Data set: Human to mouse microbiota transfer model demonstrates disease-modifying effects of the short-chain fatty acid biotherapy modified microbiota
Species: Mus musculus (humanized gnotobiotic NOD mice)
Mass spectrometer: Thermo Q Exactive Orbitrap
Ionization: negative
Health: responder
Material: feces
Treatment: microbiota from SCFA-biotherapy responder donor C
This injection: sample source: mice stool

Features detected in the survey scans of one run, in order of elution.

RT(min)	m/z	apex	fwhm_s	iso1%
9.38	371.2183	9.3e5	68	-
9.38	399.0819	7.2e5	21	-
9.38	370.1138	4.5e5	26	-
9.38	153.0377	4.4e5	19	-
9.38	599.1505	4.3e5	39	-
9.38	334.1408	3.6e5	19	-
9.38	261.0871	3.3e5	16	-
9.40	121.0582	1.4e6	15	-
9.40	275.0711	8.8e5	17	-
9.40	180.0334	4.0e5	35	-
9.40	428.1786	3.9e5	68	-
9.40	123.0325	3.5e5	41	-
9.40	174.0409	3.4e5	50	-
9.41	332.0775	1.9e6	17	-
9.41	121.0294	1.7e6	15	-
9.41	266.1029	6.2e5	24	-
9.41	116.0716	4.5e5	26	-
9.41	331.1186	2.8e5	12	-
9.43	110.9756	2.8e6	15	-
9.43	223.1086	1.4e6	20	-
9.43	371.0764	8.8e5	10	-
9.43	181.0982	4.4e5	28	-
9.43	249.0983	4.3e5	66	-
9.43	365.1353	3.7e5	18	-
9.43	154.0145	2.9e5	15	-
9.44	213.0516	2.4e6	18	-
9.44	225.0406	5.2e5	17	-
9.44	123.0563	4.7e5	23	-
9.44	184.0723	4.5e5	20	-
9.44	161.0648	4.0e5	34	-
9.44	351.1555	3.6e5	53	-
9.44	147.0569	3.3e5	40	-
9.44	227.0230	3.0e5	23	-
9.44	353.1343	2.9e5	10	-
9.44	410.1552	2.8e5	22	-
9.46	323.1365	1.9e6	25	17
9.46	381.1304	5.1e5	48	-
9.46	173.0931	5.1e5	22	-
9.46	333.0803	4.3e5	17	-
9.46	313.1152	3.7e5	29	-
9.46	301.1405	3.2e5	60	-
9.46	352.1036	3.1e5	29	-
9.46	271.0940	3.1e5	16	-
9.46	242.0251	2.9e5	14	-
9.46	300.1080	2.7e5	15	-
9.47	126.0196	2.0e6	16	-
9.47	267.0474	1.1e6	15	-
9.47	358.1136	7.1e5	15	-
9.47	240.0279	6.7e5	15	-
9.47	214.0357	6.1e5	32	-
9.47	372.1891	5.7e5	25	-
9.47	271.1304	5.6e5	19	-
9.47	392.1460	4.1e5	15	-
9.47	259.0938	3.3e5	25	-
9.47	386.1092	3.3e5	8	-
9.47	239.0673	3.3e5	35	-
9.49	201.0515	9.4e5	22	-
9.49	251.0568	8.3e5	20	-
9.49	162.0230	6.0e5	23	-
9.49	353.1709	5.9e5	16	-
9.49	228.0511	3.0e5	59	-
9.50	245.1395	2.9e6	97	-
9.50	246.0982	2.2e6	36	-
9.50	204.0511	1.4e6	25	-
9.50	213.0880	1.2e6	19	-
9.50	399.5839	4.2e5	21	-
9.50	389.1085	3.9e5	24	-
9.52	255.0873	2.3e6	18	-
9.52	145.0505	9.6e5	37	-
9.52	350.1086	7.2e5	20	-
9.52	122.0660	7.2e5	56	-
9.52	326.0880	3.3e5	19	-
9.52	207.0507	3.0e5	21	-
9.52	265.0933	2.9e5	35	-
9.53	262.1115	6.0e5	16	-
9.53	135.0450	4.2e5	21	-
9.53	163.0400	3.7e5	15	-
9.53	103.0399	3.2e5	53	-
9.55	167.0348	1.2e6	15	-
9.55	221.0456	1.1e6	15	-
9.55	123.0451	9.8e5	15	-
9.55	285.0614	5.7e5	39	-
9.55	110.0246	4.9e5	21	-
9.55	289.1407	4.7e5	23	-
9.55	242.0129	4.1e5	14	-
9.55	246.1427	3.9e5	64	-
9.55	308.1337	3.7e5	16	-
9.55	300.0723	2.7e5	13	-
9.56	164.0578	2.0e6	15	-
9.56	208.0284	1.7e6	15	-
9.56	403.1722	1.6e6	68	-
9.56	499.1664	1.5e6	24	19
9.56	306.1003	8.3e5	20	-
9.56	341.1340	6.1e5	35	-
9.56	279.1347	4.0e5	13	-
9.56	334.1042	3.8e5	17	-
9.56	201.0227	3.5e5	12	-
9.58	183.0661	2.6e6	17	-
9.58	198.0233	7.6e5	15	-
9.58	125.0356	6.2e5	15	-
